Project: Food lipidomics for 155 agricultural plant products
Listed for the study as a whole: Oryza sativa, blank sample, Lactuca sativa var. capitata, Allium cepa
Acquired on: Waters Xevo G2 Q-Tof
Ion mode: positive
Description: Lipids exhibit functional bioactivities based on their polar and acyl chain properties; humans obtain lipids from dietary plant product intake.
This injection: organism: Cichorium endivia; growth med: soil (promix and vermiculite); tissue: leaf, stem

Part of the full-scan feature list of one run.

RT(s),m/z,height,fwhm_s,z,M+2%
679,688.494,4.2e2,6,-,-
679,714.502,7.6e2,2,1,-
679,1245.060,7.5e2,4,-,-
679,713.511,4.3e2,2,-,-
679,169.133,6.8e2,6,-,-
679,338.348,4.4e2,2,-,-
679,696.467,3.8e2,1,-,-
679,895.533,3.6e2,1,-,-
680,149.932,1.3e3,5,-,-
680,147.932,8.9e2,8,-,-
680,170.129,8.3e2,1,-,-
680,111.091,3.6e2,4,-,-
680,673.478,3.2e2,2,-,-
680,713.468,3.0e2,3,-,-
680,715.506,3.9e2,4,-,-
680,118.087,3.5e2,11,-,-
680,693.439,3.3e2,2,-,-
680,780.559,3.1e2,3,-,-
680,1244.060,8.3e2,7,-,-
680,392.291,5.3e2,4,-,-
680,521.496,3.0e2,2,-,-
681,920.863,6.1e2,2,-,-
681,392.278,4.3e2,2,-,-
681,147.929,1.1e3,1,-,-
681,409.383,7.3e2,6,1,-
681,1246.076,3.7e2,2,-,-
681,139.126,3.4e2,2,-,-
681,920.880,7.1e2,2,-,-
681,893.526,4.1e2,2,-,-
681,536.424,3.8e2,3,-,-
681,338.341,3.3e2,1,-,-
681,756.550,3.1e2,2,-,-
682,190.958,8.0e2,9,-,-
682,536.442,3.0e2,2,-,-
682,921.856,3.3e2,3,-,-
682,1245.037,3.2e2,4,-,-
682,125.110,3.0e2,5,-,-
682,713.494,5.3e2,1,-,-
682,716.525,4.2e2,3,-,-
682,169.127,3.3e2,2,-,-
